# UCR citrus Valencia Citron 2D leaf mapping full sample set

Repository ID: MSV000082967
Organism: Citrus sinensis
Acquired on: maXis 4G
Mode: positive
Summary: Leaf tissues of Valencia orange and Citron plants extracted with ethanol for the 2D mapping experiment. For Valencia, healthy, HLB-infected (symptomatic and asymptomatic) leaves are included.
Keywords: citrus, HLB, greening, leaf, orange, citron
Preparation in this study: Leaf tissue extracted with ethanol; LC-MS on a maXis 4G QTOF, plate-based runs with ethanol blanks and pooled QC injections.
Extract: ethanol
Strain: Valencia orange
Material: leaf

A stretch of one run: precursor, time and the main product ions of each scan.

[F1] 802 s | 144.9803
strong (>30%): 121.9642
medium (5-30%): 131.9604 144.9810
weak (<5%): 123.9604

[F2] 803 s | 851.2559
strong (>30%): 149.0468 167.0536 223.0639 285.0071 299.0616 300.0616 355.0693 356.0723 359.0218 371.1065 372.1110
medium (5-30%): 209.0063 281.0500 282.0524

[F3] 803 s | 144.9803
strong (>30%): 121.9641 144.9798
medium (5-30%): 123.9629 131.9602

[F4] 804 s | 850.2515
strong (>30%): 223.0587 225.0421 266.9949 285.0127 286.0095 299.0585 300.0676 355.0655 356.0704 371.0995 808.0021
medium (5-30%): 281.0551 283.0250 372.0947

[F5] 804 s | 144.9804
strong (>30%): 121.9649
medium (5-30%): 123.9631 131.9600 144.9807

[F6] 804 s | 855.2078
strong (>30%): 855.2042
medium (5-30%): 224.0683 285.0066 287.0079 303.0158 355.0708 356.0766 357.0704 371.0998 372.1021 373.1023 374.0886 431.0800 445.1047

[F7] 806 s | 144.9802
strong (>30%): 121.9647 144.9801
medium (5-30%): 123.9602 131.9597

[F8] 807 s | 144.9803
strong (>30%): 121.9647 144.9801
medium (5-30%): 123.9618 131.9605

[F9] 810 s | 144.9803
strong (>30%): 121.9644 144.9806
medium (5-30%): 123.9631 131.9595

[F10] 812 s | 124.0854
strong (>30%): 124.0854
weak (<5%): 83.0546 96.0601

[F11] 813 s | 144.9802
strong (>30%): 121.9645 144.9802
medium (5-30%): 123.9619 131.9601
weak (<5%): 122.9672 133.9570

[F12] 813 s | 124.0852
strong (>30%): 124.0852
weak (<5%): 83.0592 115.9609 122.0040

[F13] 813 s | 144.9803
strong (>30%): 121.9642
medium (5-30%): 123.9628 131.9602 144.9797
weak (<5%): 133.9562

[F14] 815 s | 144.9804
strong (>30%): 121.9643 144.9811
medium (5-30%): 131.9599
weak (<5%): 122.9669 133.9583

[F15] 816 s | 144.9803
strong (>30%): 121.9642 144.9798
medium (5-30%): 131.9596
weak (<5%): 123.9637

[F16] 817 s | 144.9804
strong (>30%): 121.9643 144.9798
medium (5-30%): 131.9595
weak (<5%): 123.9639

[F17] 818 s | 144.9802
strong (>30%): 121.9642 144.9798
medium (5-30%): 131.9595
weak (<5%): 103.9535 123.9620

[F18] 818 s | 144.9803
strong (>30%): 121.9636 144.9794
medium (5-30%): 123.9632 131.9599
weak (<5%): 103.9537

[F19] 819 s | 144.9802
strong (>30%): 121.9643
medium (5-30%): 123.9624 131.9590 144.9797
weak (<5%): 133.9584

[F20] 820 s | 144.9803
strong (>30%): 121.9643 144.9802
medium (5-30%): 123.9639 131.9604
weak (<5%): 103.9540 133.9589

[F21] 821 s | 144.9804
strong (>30%): 121.9648 144.9809
medium (5-30%): 123.9620 131.9604

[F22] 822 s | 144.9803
strong (>30%): 121.9648 144.9801
medium (5-30%): 123.9621 131.9593
weak (<5%): 103.9549 133.9581

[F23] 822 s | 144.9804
strong (>30%): 121.9643 144.9807
medium (5-30%): 123.9636 131.9594

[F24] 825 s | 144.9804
strong (>30%): 121.9642 144.9800
medium (5-30%): 123.9628 131.9603

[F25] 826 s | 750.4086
strong (>30%): 709.3859 710.3784 711.3788
medium (5-30%): 253.0871 331.1439 487.1762 693.3555 694.3248 695.3738 710.4328 712.3781 747.5279
weak (<5%): 159.1250 653.2935

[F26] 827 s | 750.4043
strong (>30%): 709.3766 710.3826 711.3854
medium (5-30%): 331.1470 471.1584 487.1907 489.1555 505.1862 653.3204 677.3168 693.3527 694.3516 712.3809 713.3928

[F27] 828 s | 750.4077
strong (>30%): 709.3817 710.3843 711.3786
medium (5-30%): 219.0904 331.1507 653.3382 693.3495 711.2933 712.3818
weak (<5%): 223.1391 248.8651 251.0894 271.0702 489.1519

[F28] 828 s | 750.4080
strong (>30%): 709.3811 710.3849 711.3733
medium (5-30%): 299.0252 301.0435 387.2078 439.2380 473.1523 505.2072 693.3500 695.3570 712.3712
weak (<5%): 385.1887 471.1527

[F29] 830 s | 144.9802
strong (>30%): 121.9638 144.9791
medium (5-30%): 123.9626 131.9600
weak (<5%): 122.9687

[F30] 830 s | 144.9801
strong (>30%): 121.9644 144.9802
medium (5-30%): 123.9629 131.9588
weak (<5%): 133.9585

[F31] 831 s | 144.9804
strong (>30%): 121.9638
medium (5-30%): 123.9628 131.9608 144.9813

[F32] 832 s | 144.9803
strong (>30%): 121.9641 144.9802
medium (5-30%): 123.9615 131.9604
weak (<5%): 133.9574

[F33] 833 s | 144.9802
strong (>30%): 121.9641 144.9806
medium (5-30%): 131.9596
weak (<5%): 123.9615

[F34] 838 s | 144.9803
strong (>30%): 121.9643 144.9804
medium (5-30%): 131.9597
weak (<5%): 123.9634 133.9592

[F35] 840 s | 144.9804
strong (>30%): 121.9644 144.9796
medium (5-30%): 123.9631 131.9591
weak (<5%): 104.0447 133.9597

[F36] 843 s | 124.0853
strong (>30%): 124.0850
weak (<5%): 107.0612

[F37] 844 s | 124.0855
strong (>30%): 124.0853
weak (<5%): 82.0644 83.0589 84.0433 115.9609

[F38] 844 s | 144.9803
strong (>30%): 121.9646 144.9798
medium (5-30%): 131.9598
weak (<5%): 122.9646 123.9633

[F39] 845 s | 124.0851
strong (>30%): 124.0847
weak (<5%): 82.0268 84.0419

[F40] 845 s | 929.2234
strong (>30%): 357.0705 371.0983 373.0951 929.2301
medium (5-30%): 223.0626 281.0473 283.0561 299.0580 300.0578 355.0671 359.0243 372.1039 429.0878 446.1234

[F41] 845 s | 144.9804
strong (>30%): 121.9643
medium (5-30%): 131.9603 144.9805
weak (<5%): 123.9625

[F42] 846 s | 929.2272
strong (>30%): 929.2307
medium (5-30%): 207.0346 223.0633 281.0505 285.0072 299.0589 355.0731 356.0647 357.0681 359.0285 361.0229 372.1093 373.0978 926.2646

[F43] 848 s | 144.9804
strong (>30%): 121.9644 144.9795
medium (5-30%): 123.9618 131.9600
weak (<5%): 133.9568

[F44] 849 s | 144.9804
strong (>30%): 121.9646 144.9803
medium (5-30%): 123.9621 131.9600 133.9600

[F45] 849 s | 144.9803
strong (>30%): 121.9640 144.9803
medium (5-30%): 123.9629 131.9600

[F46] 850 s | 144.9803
strong (>30%): 121.9641 144.9804
medium (5-30%): 123.9623 131.9604

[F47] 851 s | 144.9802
strong (>30%): 121.9640 144.9807
medium (5-30%): 123.9632 131.9597

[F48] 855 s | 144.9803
strong (>30%): 121.9646 144.9798
medium (5-30%): 123.9618 131.9598

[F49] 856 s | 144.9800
strong (>30%): 121.9637 144.9796
medium (5-30%): 123.9626 131.9596

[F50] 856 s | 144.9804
strong (>30%): 121.9643 144.9811
medium (5-30%): 123.9622 131.9592
weak (<5%): 122.9680

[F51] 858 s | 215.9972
strong (>30%): 173.9852
medium (5-30%): 87.9807 149.0787 160.0943 160.9492 173.9581 175.0923 175.9817 192.9937 193.1165 208.0522 209.1144 210.0642 215.9971

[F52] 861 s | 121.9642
strong (>30%): 121.9646
weak (<5%): 82.9321

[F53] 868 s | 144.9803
strong (>30%): 121.9643 144.9804
medium (5-30%): 123.9637 131.9597

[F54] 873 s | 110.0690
strong (>30%): 97.0073 110.0686
medium (5-30%): 88.0017 96.0664

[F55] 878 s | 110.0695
strong (>30%): 110.0698
medium (5-30%): 88.0031 97.0086 106.0136
weak (<5%): 83.9947 92.9459 93.0006 96.0082 100.9367

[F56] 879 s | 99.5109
strong (>30%): 88.0020 97.0075
medium (5-30%): 78.9977 88.9985 92.9447 98.0068
weak (<5%): 80.9397

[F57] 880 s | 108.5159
strong (>30%): 97.0097 98.0119
medium (5-30%): 85.0494 88.0025 89.0088 98.9392 106.0121 107.0124

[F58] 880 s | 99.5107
strong (>30%): 88.0025 97.0072 98.0058
medium (5-30%): 78.9989 83.9969 88.9988
weak (<5%): 74.9331 84.9919 91.9612 93.0002 96.0063

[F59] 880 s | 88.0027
strong (>30%): 76.9971 83.9992 85.0027 88.0008

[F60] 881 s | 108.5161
strong (>30%): 87.0024 98.0128
medium (5-30%): 80.9375 86.0028 88.0038 89.0046 89.8937 96.0087 97.0071 97.9453 98.9452
